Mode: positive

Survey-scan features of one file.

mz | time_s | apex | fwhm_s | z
719.207 | 339 | 2.4e2 | 3 | 1
599.296 | 339 | 1.7e2 | 3 | -
801.211 | 341 | 1.0e3 | 3 | 1
567.167 | 342 | 2.1e2 | 3 | -
689.196 | 344 | 1.6e3 | 3 | 1
579.129 | 345 | 1.3e2 | 4 | -
1048.384 | 347 | 2.8e2 | 4 | -
213.151 | 347 | 1.5e2 | 4 | -
411.036 | 348 | 3.7e2 | 4 | -
579.127 | 349 | 3.0e2 | 3 | -
557.160 | 351 | 5.6e2 | 3 | 1
557.155 | 351 | 5.0e2 | 3 | 1
699.182 | 363 | 4.2e2 | 3 | 1
659.187 | 365 | 2.0e2 | 3 | 1
689.198 | 369 | 3.0e2 | 3 | 1
557.161 | 374 | 1.0e2 | 5 | 1
158.964 | 375 | 1.0e2 | 5 | -
689.197 | 378 | 1.9e2 | 3 | -
399.198 | 380 | 1.3e2 | 3 | -
161.132 | 380 | 9.6e1 | 4 | -
179.143 | 380 | 1.5e2 | 4 | -
547.286 | 385 | 1.7e2 | 4 | -
824.294 | 385 | 1.2e2 | 3 | -
556.155 | 385 | 9.5e1 | 2 | -
761.219 | 385 | 2.9e3 | 3 | 1
557.156 | 385 | 1.3e3 | 3 | 1
796.257 | 385 | 5.9e2 | 3 | 1
801.208 | 385 | 2.3e2 | 4 | -
873.167 | 385 | 1.5e2 | 4 | 1
729.187 | 389 | 1.4e2 | 4 | -
419.093 | 389 | 1.3e2 | 2 | -
549.302 | 398 | 1.6e2 | 3 | -
158.961 | 413 | 1.2e2 | 39 | -
599.299 | 420 | 2.3e2 | 4 | 1
497.138 | 422 | 1.5e2 | 4 | -
331.072 | 426 | 1.3e3 | 3 | -
332.080 | 426 | 2.7e2 | 4 | -
714.057 | 426 | 9.2e1 | 3 | -
527.147 | 428 | 5.3e2 | 4 | 1
364.130 | 430 | 2.2e2 | 4 | -
487.337 | 430 | 1.2e2 | 3 | 1
710.358 | 430 | 1.6e3 | 3 | -
275.189 | 430 | 1.3e3 | 2 | -
711.363 | 430 | 1.2e3 | 3 | 1
351.208 | 430 | 8.3e2 | 3 | -
195.134 | 430 | 4.3e2 | 4 | -
276.202 | 430 | 3.4e2 | 4 | -
681.409 | 430 | 2.8e2 | 3 | 1
294.212 | 430 | 2.4e2 | 3 | -
715.365 | 430 | 2.3e2 | 3 | 1
352.219 | 430 | 2.1e2 | 4 | 1
149.131 | 430 | 1.8e2 | 3 | 1
679.429 | 430 | 1.6e2 | 3 | 1
603.418 | 430 | 1.6e2 | 3 | -
257.190 | 430 | 1.4e2 | 3 | -
367.183 | 430 | 1.3e2 | 5 | -
621.428 | 430 | 1.1e2 | 3 | 1
213.148 | 430 | 1.1e2 | 2 | -
177.124 | 430 | 1.1e2 | 5 | -
708.363 | 430 | 9.8e1 | 3 | -
159.117 | 430 | 9.6e1 | 3 | -
505.349 | 431 | 2.0e2 | 3 | -
383.148 | 431 | 1.5e2 | 6 | 1
497.140 | 434 | 1.3e2 | 5 | 1
527.147 | 439 | 4.2e2 | 4 | 1
147.119 | 452 | 1.3e2 | 4 | -
147.115 | 453 | 1.5e2 | 3 | -
323.082 | 453 | 1.1e2 | 4 | 1
165.127 | 453 | 1.5e2 | 4 | -
717.398 | 456 | 5.6e2 | 3 | 1
685.442 | 456 | 2.7e2 | 4 | 1
354.238 | 456 | 1.8e2 | 3 | -
489.349 | 456 | 1.3e2 | 3 | -
177.126 | 456 | 1.3e2 | 4 | -
366.150 | 456 | 1.2e2 | 5 | 1
266.058 | 456 | 1.2e2 | 4 | -
159.116 | 456 | 1.2e2 | 4 | -
387.166 | 456 | 1.0e2 | 4 | 1
714.389 | 456 | 1.6e3 | 3 | 1
295.220 | 456 | 9.9e2 | 3 | -
353.225 | 456 | 6.8e2 | 4 | -
277.211 | 456 | 6.1e2 | 5 | 1
195.134 | 456 | 5.5e2 | 5 | -
507.362 | 456 | 2.7e2 | 3 | 1
296.230 | 456 | 2.3e2 | 4 | -
149.131 | 456 | 2.1e2 | 4 | -
213.149 | 456 | 1.9e2 | 3 | -
683.461 | 456 | 1.7e2 | 3 | 1
385.165 | 456 | 1.5e2 | 5 | -
307.087 | 456 | 1.3e2 | 4 | -
712.398 | 456 | 1.0e2 | 3 | 1
179.132 | 462 | 8.4e2 | 2 | -
485.238 | 462 | 3.0e2 | 4 | -
453.271 | 462 | 2.7e2 | 4 | -
162.136 | 462 | 1.6e2 | 4 | -
279.089 | 462 | 1.3e2 | 6 | -
487.233 | 462 | 1.2e2 | 4 | 1
486.234 | 462 | 9.4e1 | 3 | -
482.224 | 463 | 1.2e3 | 4 | -
483.230 | 463 | 7.0e2 | 4 | 1
161.125 | 463 | 7.0e2 | 3 | -
197.151 | 463 | 3.7e2 | 4 | 1
269.083 | 463 | 2.1e2 | 5 | 1
180.145 | 463 | 2.0e2 | 4 | -
119.085 | 463 | 1.2e2 | 4 | -
137.132 | 463 | 1.1e2 | 5 | -
749.294 | 463 | 1.0e2 | 4 | -
133.101 | 463 | 1.0e2 | 4 | -
750.297 | 463 | 9.1e1 | 3 | -
279.092 | 463 | 1.4e2 | 3 | -
238.063 | 463 | 1.4e2 | 5 | -
257.224 | 475 | 1.5e2 | 6 | -
602.348 | 475 | 1.2e2 | 4 | -
505.273 | 476 | 9.7e1 | 5 | 1
607.298 | 477 | 1.7e2 | 5 | 1
549.295 | 477 | 1.2e3 | 4 | 1
567.307 | 477 | 5.9e2 | 4 | 1
301.251 | 477 | 3.1e2 | 4 | -
531.290 | 477 | 2.8e2 | 4 | 1
639.235 | 477 | 1.9e2 | 5 | 1
607.303 | 477 | 1.8e2 | 3 | 1
283.239 | 477 | 1.4e2 | 4 | -
513.279 | 477 | 9.4e1 | 4 | -
638.228 | 478 | 2.8e2 | 5 | -
299.237 | 478 | 9.6e1 | 4 | -
158.961 | 487 | 1.2e2 | 24 | -
158.961 | 500 | 1.3e2 | 27 | -
158.961 | 521 | 1.3e2 | 96 | 1
425.129 | 546 | 9.7e1 | 3 | -
432.233 | 547 | 3.5e2 | 8 | 1
474.243 | 547 | 1.9e2 | 5 | 1
489.225 | 547 | 1.1e2 | 3 | -
795.320 | 547 | 9.8e1 | 6 | 1
281.101 | 547 | 9.2e1 | 6 | -
387.168 | 547 | 1.8e3 | 5 | -
388.180 | 547 | 5.5e2 | 5 | 1
404.203 | 547 | 3.4e2 | 5 | 1
105.070 | 547 | 3.1e2 | 5 | 1
466.215 | 547 | 2.4e2 | 4 | 1
409.157 | 547 | 2.2e2 | 6 | -
418.220 | 547 | 1.8e2 | 8 | -
267.121 | 547 | 1.7e2 | 6 | -
121.064 | 547 | 1.7e2 | 6 | -
790.370 | 547 | 1.7e2 | 4 | 1
827.263 | 548 | 9.1e1 | 4 | 1
1179.362 | 584 | 1.2e2 | 7 | 1
1179.119 | 586 | 1.0e2 | 9 | 2
183.081 | 594 | 1.2e2 | 5 | -
460.264 | 604 | 1.4e2 | 6 | 1
415.206 | 604 | 1.6e2 | 6 | 1
318.299 | 606 | 9.4e1 | 4 | -
404.336 | 617 | 1.1e2 | 3 | -
694.391 | 618 | 5.8e2 | 5 | 1
497.303 | 618 | 5.4e2 | 6 | 1
705.321 | 618 | 2.6e2 | 4 | 2
335.257 | 618 | 2.1e2 | 5 | 1
677.366 | 618 | 1.7e2 | 4 | 1
353.261 | 619 | 1.1e3 | 6 | 1
659.353 | 619 | 5.2e2 | 4 | -
699.346 | 619 | 4.8e2 | 5 | 1
730.275 | 619 | 3.4e2 | 7 | 1
261.220 | 619 | 2.6e2 | 5 | 1
367.141 | 619 | 1.9e2 | 6 | 2
515.319 | 619 | 1.4e2 | 3 | -
704.824 | 619 | 1.2e2 | 5 | -
366.141 | 619 | 1.1e2 | 7 | 2
261.218 | 619 | 2.2e2 | 6 | 1
404.335 | 623 | 1.9e2 | 7 | 1
390.319 | 623 | 1.2e2 | 9 | -
476.268 | 625 | 6.2e2 | 4 | -
476.272 | 626 | 6.5e2 | 6 | 1
518.312 | 628 | 2.1e3 | 5 | 1
492.270 | 628 | 1.0e2 | 3 | 1
520.276 | 629 | 3.8e2 | 3 | -
694.390 | 634 | 7.1e2 | 5 | 1
515.314 | 634 | 1.4e2 | 5 | -
708.406 | 634 | 1.2e2 | 4 | -
722.419 | 634 | 1.2e2 | 5 | 1
659.360 | 634 | 1.1e2 | 5 | 1
1043.511 | 634 | 1.1e2 | 4 | 2
353.261 | 635 | 1.2e3 | 5 | -
699.345 | 635 | 6.3e2 | 7 | 1
730.275 | 635 | 4.0e2 | 6 | 1
354.270 | 635 | 3.5e2 | 5 | -
261.219 | 635 | 2.7e2 | 5 | 1
705.323 | 635 | 2.6e2 | 4 | 2
497.303 | 635 | 1.4e2 | 6 | 1
704.825 | 635 | 1.3e2 | 4 | -
367.143 | 635 | 1.3e2 | 8 | 2
335.255 | 636 | 2.7e2 | 7 | -
595.275 | 637 | 9.7e1 | 7 | -
476.269 | 640 | 1.0e3 | 5 | 1
518.312 | 643 | 2.0e3 | 5 | 1
520.264 | 648 | 1.7e2 | 4 | -
277.212 | 659 | 6.8e2 | 9 | 1
577.269 | 659 | 1.2e2 | 8 | 1
333.235 | 667 | 1.1e3 | 7 | -
505.251 | 667 | 3.4e2 | 7 | 1
527.232 | 667 | 1.3e2 | 6 | 1
334.243 | 668 | 3.1e2 | 7 | -
487.238 | 668 | 2.6e2 | 6 | 1
1009.489 | 668 | 1.9e2 | 5 | 1
469.230 | 668 | 1.3e2 | 7 | -
1010.488 | 668 | 9.3e1 | 5 | 1
469.223 | 669 | 1.2e2 | 5 | -
982.532 | 671 | 1.7e2 | 3 | 1
478.281 | 672 | 2.1e3 | 6 | 1
337.272 | 672 | 2.2e2 | 6 | 1
520.321 | 675 | 4.5e3 | 6 | -
521.331 | 675 | 1.7e3 | 6 | 1
1039.659 | 675 | 1.4e2 | 2 | 1
452.234 | 675 | 1.4e2 | 7 | 1
412.208 | 676 | 9.8e1 | 3 | -
633.194 | 677 | 1.7e2 | 5 | -
579.273 | 678 | 7.0e2 | 7 | 1
635.197 | 678 | 1.8e2 | 8 | -
561.269 | 678 | 1.6e2 | 6 | 1
632.192 | 678 | 1.2e2 | 8 | -
353.263 | 680 | 6.9e2 | 6 | 1
532.345 | 680 | 1.8e2 | 6 | 1
497.304 | 681 | 2.9e2 | 7 | 1
537.299 | 681 | 2.4e2 | 9 | 1
560.370 | 681 | 2.3e2 | 5 | -
532.340 | 681 | 1.7e2 | 6 | 1
261.221 | 681 | 1.6e2 | 7 | 1
335.257 | 681 | 1.4e2 | 3 | -
1051.602 | 681 | 1.0e2 | 3 | 1
522.276 | 681 | 8.2e2 | 6 | 1
546.352 | 681 | 1.6e2 | 6 | -
482.318 | 683 | 1.0e2 | 7 | -
1009.500 | 687 | 1.0e2 | 6 | 1
478.277 | 687 | 3.0e3 | 6 | 1
487.238 | 687 | 6.7e2 | 8 | 1
982.528 | 687 | 4.1e2 | 4 | 1
333.239 | 687 | 3.8e2 | 8 | 1
955.562 | 687 | 1.0e2 | 3 | 1
259.206 | 687 | 9.1e1 | 4 | 1
469.229 | 688 | 3.5e2 | 8 | -
984.541 | 688 | 2.4e2 | 5 | 1
505.248 | 688 | 1.5e2 | 7 | -
460.275 | 688 | 1.4e2 | 5 | 1
507.264 | 689 | 1.5e2 | 4 | -
335.254 | 690 | 5.8e2 | 9 | 1
489.254 | 690 | 1.2e2 | 4 | -
1011.500 | 690 | 1.2e2 | 6 | 1
1024.572 | 690 | 1.2e2 | 3 | 1
520.313 | 691 | 4.7e3 | 3 | -
521.331 | 691 | 2.1e3 | 7 | 1
507.267 | 691 | 1.6e2 | 8 | 1
1024.583 | 691 | 1.3e2 | 5 | 1
452.237 | 691 | 1.3e2 | 6 | 1
1039.646 | 691 | 1.9e2 | 4 | 1
542.306 | 691 | 1.1e2 | 5 | -
997.608 | 691 | 1.0e2 | 4 | -
579.277 | 695 | 3.0e2 | 10 | 1
568.224 | 695 | 1.1e2 | 7 | -
353.260 | 696 | 1.2e3 | 7 | -
537.295 | 696 | 5.1e2 | 8 | 1
354.268 | 696 | 3.5e2 | 6 | 1
532.340 | 696 | 3.5e2 | 7 | 1
261.218 | 696 | 3.1e2 | 5 | -
546.353 | 696 | 2.6e2 | 7 | -
543.272 | 696 | 1.9e2 | 4 | 2
497.303 | 696 | 1.8e2 | 6 | 1
515.317 | 696 | 9.3e1 | 6 | -
560.370 | 696 | 3.4e2 | 8 | 1
1052.612 | 696 | 1.8e2 | 4 | -
542.274 | 696 | 1.0e2 | 4 | -
515.311 | 696 | 9.4e1 | 6 | -
597.295 | 701 | 2.4e2 | 7 | 1
337.269 | 701 | 4.0e2 | 7 | 1
522.275 | 706 | 4.1e2 | 7 | 1
279.230 | 706 | 2.7e2 | 5 | 1
454.294 | 708 | 1.1e2 | 6 | -
454.286 | 709 | 1.2e2 | 6 | -
496.332 | 712 | 3.1e2 | 6 | 1
507.264 | 713 | 1.0e2 | 10 | -
489.255 | 714 | 2.4e2 | 6 | 1
433.231 | 714 | 1.5e2 | 10 | -
335.254 | 715 | 3.8e2 | 9 | -
528.403 | 719 | 1.6e2 | 6 | 1
484.378 | 721 | 2.6e2 | 7 | 1
445.307 | 722 | 2.1e2 | 6 | -
291.251 | 722 | 1.0e2 | 7 | -
440.354 | 723 | 2.6e2 | 7 | 1
423.326 | 723 | 1.5e2 | 6 | -
468.382 | 723 | 1.4e2 | 8 | -
454.370 | 723 | 1.3e2 | 3 | -
335.271 | 723 | 4.1e2 | 6 | -
401.282 | 723 | 3.3e2 | 5 | 1
379.302 | 723 | 2.2e2 | 7 | -
424.356 | 723 | 2.1e2 | 5 | -
410.343 | 723 | 1.8e2 | 8 | -
396.329 | 723 | 1.7e2 | 7 | 1
380.330 | 724 | 2.4e2 | 8 | 1
336.284 | 724 | 1.2e2 | 3 | -
366.319 | 724 | 1.3e2 | 9 | -
454.284 | 727 | 1.2e3 | 7 | -
455.294 | 728 | 2.9e2 | 5 | -
277.180 | 730 | 9.5e1 | 5 | -
496.325 | 731 | 2.9e3 | 7 | 1
498.342 | 731 | 2.0e2 | 4 | -
579.283 | 731 | 2.3e2 | 8 | 1
522.346 | 735 | 8.5e2 | 6 | 1
335.255 | 744 | 1.4e2 | 7 | -
480.302 | 749 | 1.8e2 | 5 | 1
522.346 | 752 | 9.7e2 | 6 | 1
337.269 | 776 | 5.9e2 | 10 | 1
509.277 | 776 | 1.8e2 | 3 | -
491.267 | 776 | 9.2e1 | 6 | 1
546.311 | 778 | 9.8e1 | 3 | -
711.455 | 781 | 3.2e2 | 6 | 1
873.506 | 781 | 3.2e2 | 9 | 1
549.407 | 781 | 2.6e2 | 11 | 1
895.490 | 781 | 2.3e2 | 11 | 1
532.400 | 781 | 1.6e2 | 10 | 1
659.355 | 781 | 1.3e2 | 8 | 1
465.214 | 786 | 2.2e2 | 11 | 2
531.396 | 787 | 4.1e2 | 12 | -
890.532 | 787 | 1.9e2 | 11 | 1
466.213 | 787 | 1.2e2 | 12 | 2
595.291 | 787 | 9.7e1 | 5 | -
417.235 | 793 | 2.3e2 | 12 | -
491.165 | 793 | 9.7e1 | 9 | -
869.482 | 793 | 1.2e2 | 8 | -
435.245 | 794 | 1.7e2 | 12 | -
337.269 | 794 | 5.6e2 | 13 | 1
353.263 | 803 | 9.9e1 | 6 | -
491.267 | 809 | 9.9e1 | 4 | -
541.180 | 810 | 9.9e1 | 9 | 1
302.975 | 812 | 1.4e2 | 15 | -
483.265 | 812 | 2.7e2 | 13 | 1
311.248 | 813 | 1.4e3 | 13 | -
965.520 | 813 | 5.5e2 | 9 | 1
447.245 | 813 | 5.3e2 | 12 | 1
505.247 | 813 | 2.6e2 | 14 | 1
511.220 | 813 | 1.1e2 | 10 | -
465.253 | 813 | 7.0e2 | 12 | 1
312.258 | 813 | 4.0e2 | 13 | -
1021.441 | 813 | 1.5e2 | 10 | 1
893.473 | 814 | 1.4e2 | 8 | 1
270.094 | 814 | 1.3e2 | 14 | -
529.375 | 814 | 9.6e1 | 6 | -
539.183 | 815 | 2.3e2 | 16 | -
417.237 | 824 | 1.3e2 | 15 | 1
336.322 | 827 | 1.7e2 | 7 | -
524.363 | 829 | 2.6e2 | 6 | -
263.235 | 846 | 1.1e2 | 6 | -
337.272 | 846 | 1.1e2 | 10 | -
352.317 | 849 | 2.5e2 | 6 | 1
279.222 | 850 | 1.0e3 | 4 | -
335.147 | 850 | 4.3e2 | 5 | 1
280.234 | 850 | 2.8e2 | 5 | -
261.218 | 850 | 9.7e1 | 6 | -
1045.595 | 853 | 1.2e2 | 3 | 1
733.437 | 854 | 1.4e3 | 7 | 1
728.482 | 854 | 5.4e2 | 8 | 1
739.414 | 854 | 3.9e2 | 7 | -
550.410 | 854 | 3.4e2 | 8 | -
740.419 | 854 | 3.1e2 | 3 | -
742.494 | 854 | 3.0e2 | 7 | 1
693.447 | 854 | 1.9e2 | 8 | 1
531.392 | 854 | 1.9e3 | 8 | 1
711.456 | 854 | 1.2e3 | 7 | 1
756.512 | 854 | 7.2e2 | 6 | 1
497.304 | 854 | 3.7e2 | 6 | 1
335.255 | 854 | 3.4e2 | 6 | -
1094.638 | 854 | 1.1e2 | 6 | -
749.413 | 855 | 9.2e1 | 9 | -
271.082 | 855 | 1.5e2 | 5 | -
549.405 | 857 | 8.6e2 | 8 | -
739.915 | 857 | 3.4e2 | 6 | 2
1095.142 | 857 | 1.3e2 | 6 | 2
384.188 | 857 | 3.4e2 | 9 | -
385.188 | 857 | 1.8e2 | 8 | 2
433.242 | 857 | 1.0e2 | 8 | -
271.190 | 858 | 1.8e2 | 7 | 1
533.403 | 858 | 1.6e2 | 8 | -
767.372 | 858 | 1.3e2 | 8 | 1
813.378 | 858 | 1.6e2 | 8 | 1
583.403 | 859 | 3.5e2 | 4 | 1
263.237 | 859 | 9.8e1 | 4 | -
600.403 | 860 | 2.7e3 | 5 | 1
599.399 | 860 | 5.8e2 | 5 | -
617.410 | 860 | 4.2e2 | 6 | 1
616.400 | 860 | 2.2e2 | 7 | -
615.397 | 860 | 1.9e2 | 6 | -
581.389 | 860 | 1.3e2 | 5 | 1
672.420 | 860 | 1.1e2 | 6 | -
633.404 | 860 | 3.5e2 | 6 | 1
539.184 | 869 | 3.1e2 | 21 | -
311.254 | 870 | 4.2e2 | 18 | -
540.185 | 871 | 1.2e2 | 17 | -
270.093 | 871 | 2.4e2 | 18 | -
271.093 | 871 | 1.1e2 | 9 | 2
447.241 | 872 | 1.3e3 | 19 | 1
966.531 | 872 | 1.6e2 | 7 | -
541.179 | 872 | 1.4e2 | 15 | -
1021.442 | 872 | 1.2e2 | 14 | 1
505.246 | 872 | 3.4e2 | 19 | -
